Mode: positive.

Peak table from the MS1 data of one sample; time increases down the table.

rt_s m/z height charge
618 117.966 5.1e0 -
619 169.983 1.6e1 -
619 112.954 1.4e1 -
619 477.287 7.1e0 -
619 149.024 5.1e0 -
619 139.021 3.0e0 -
619 111.522 2.5e1 -
620 241.888 2.4e1 -
620 100.014 1.0e1 -
620 102.535 4.1e0 -
621 303.880 9.3e0 -
621 102.025 6.1e0 -
621 213.146 6.1e0 -
622 100.008 7.1e0 -
622 160.984 5.1e0 -
622 130.009 1.1e1 -
622 277.208 6.1e0 -
623 184.983 3.0e1 -
623 143.961 2.3e1 -
623 163.991 5.0e0 -
623 113.019 1.3e1 -
623 520.247 1.0e1 -
624 100.960 5.1e0 -
624 241.881 2.1e1 -
624 140.995 1.8e1 -
624 420.795 4.1e0 -
624 195.144 3.0e0 -
625 140.957 7.5e0 -
625 114.077 6.1e0 -
625 125.968 6.1e0 -
625 108.969 2.0e0 -
626 700.339 8.1e0 -
626 124.957 7.1e0 -
626 135.113 5.1e0 -
626 184.990 3.0e1 -
626 142.987 1.1e1 -
626 368.652 5.1e0 -
626 516.295 2.0e0 -
627 115.967 2.2e1 -
627 111.985 1.7e1 -
627 171.997 1.1e1 -
627 144.984 1.0e1 -
627 731.301 2.4e1 -
628 112.515 1.0e1 -
628 498.316 9.0e0 -
628 306.902 4.1e0 -
628 109.024 2.0e0 -
629 154.993 2.3e1 -
629 260.891 9.1e0 -
629 241.889 2.2e1 -
629 368.150 1.6e1 -
629 157.003 7.2e0 -
630 117.960 9.1e0 -
630 407.191 2.0e0 -
630 112.518 1.6e1 -
630 147.970 6.1e0 -
630 171.150 5.1e0 -
630 276.916 4.1e0 -
630 204.959 3.0e0 -
631 100.009 8.1e0 -
631 144.979 8.1e0 -
631 304.893 5.1e0 -
631 109.101 3.0e0 -
631 704.386 2.0e0 -
631 367.150 2.7e1 -
631 115.963 1.9e1 -
631 677.442 3.0e0 -
632 140.961 9.3e0 -
633 492.277 6.1e0 -
633 295.218 4.1e0 -
633 519.333 4.0e1 -
633 153.126 4.1e0 -
633 617.281 3.0e0 -
634 158.000 1.2e1 -
634 143.046 4.1e0 -
634 241.892 2.6e1 -
634 370.168 3.0e0 -
635 140.997 2.1e1 -
635 101.011 5.1e0 -
635 677.362 3.0e0 -
635 284.923 6.1e0 -
635 178.988 5.1e0 -
635 109.976 3.0e0 -
635 149.989 2.0e0 -
636 184.989 3.4e1 -
636 304.898 5.1e0 -
636 110.520 4.1e0 -
636 156.976 1.5e1 -
637 493.243 4.1e0 -
637 102.099 2.0e0 -
637 171.149 7.1e0 -
637 109.516 2.0e0 -
638 112.961 1.7e1 -
638 165.987 9.1e0 -
638 101.071 7.8e0 -
638 161.973 4.1e0 -
638 159.975 1.3e1 -
638 126.957 5.1e0 -
638 109.018 3.0e0 -
639 143.958 2.3e1 -
639 169.981 1.5e1 -
639 102.129 5.1e0 -
639 128.952 3.5e1 -
639 113.016 1.7e1 -
639 101.509 7.1e0 -
639 114.078 4.1e0 -
639 102.504 3.0e0 -
639 116.974 2.0e0 -
640 354.282 2.0e1 -
641 159.968 1.4e1 -
641 147.969 9.1e0 -
641 695.403 7.1e0 -
641 100.966 6.0e0 -
642 111.522 2.9e1 -
642 145.944 1.1e1 -
642 114.971 1.0e1 -
642 101.068 8.1e0 -
642 108.961 4.1e0 -
643 139.988 3.5e1 -
643 145.963 1.7e1 -
643 101.011 7.1e0 -
643 314.922 4.1e0 -
643 100.013 1.2e1 -
644 127.975 6.1e0 -
644 146.967 5.1e0 -
645 140.995 1.6e1 -
646 353.272 3.7e1 -
646 137.966 8.1e0 -
647 354.274 1.6e1 -
647 112.959 1.4e1 -
647 699.346 1.6e1 -
647 101.505 5.1e0 -
648 138.981 1.3e1 -
648 100.013 9.9e0 -
648 149.958 6.1e0 -
648 146.984 3.0e0 -
649 143.964 2.2e1 -
649 165.990 1.1e1 -
651 130.970 3.7e1 -
651 169.983 2.1e1 -
651 153.984 1.3e1 -
651 109.518 8.1e0 -
651 476.274 2.3e1 -
652 176.987 6.7e0 -
652 101.511 5.1e0 -
653 182.977 2.7e1 -
653 140.994 1.8e1 -
653 102.011 8.7e0 -
653 101.004 3.2e0 -
654 185.992 4.1e0 -
655 116.968 5.1e0 -
655 519.317 1.5e1 -
655 117.961 1.4e1 -
655 182.192 7.1e0 -
656 128.953 3.9e1 -
656 143.962 2.6e1 -
656 158.000 1.2e1 -
656 110.528 4.1e0 -
656 161.972 3.0e0 -
656 149.014 4.1e0 -
657 241.888 2.8e1 -
657 505.255 4.1e0 -
657 408.790 3.8e0 -
658 102.015 5.1e0 -
658 114.019 4.1e0 -
659 140.995 1.9e1 -
659 333.246 1.6e1 -
659 109.516 4.1e0 -
659 410.810 3.0e0 -
659 278.218 1.2e1 -
659 102.037 4.5e0 -
660 172.001 6.1e0 -
660 102.507 5.1e0 -
660 139.991 3.7e1 -
661 144.982 8.1e0 -
661 142.964 4.1e0 -
662 130.966 3.1e1 -
662 158.002 1.5e1 -
662 169.985 1.1e1 -
662 139.020 4.1e0 -
662 430.872 3.0e0 -
663 223.988 1.4e1 -
663 127.978 4.1e0 -
663 184.990 3.8e1 -
663 111.982 1.7e1 -
663 147.975 4.1e0 -
664 139.991 3.7e1 -
664 110.522 6.1e0 -
664 102.034 5.4e0 -
664 245.882 4.1e0 -
664 143.960 2.5e1 -
664 159.968 1.3e1 -
664 153.122 3.0e0 -
665 113.019 1.9e1 -
665 241.889 2.9e1 -
665 169.980 1.3e1 -
665 112.959 1.0e1 -
666 138.985 7.4e0 -
666 494.320 6.1e0 -
666 335.163 3.0e0 -
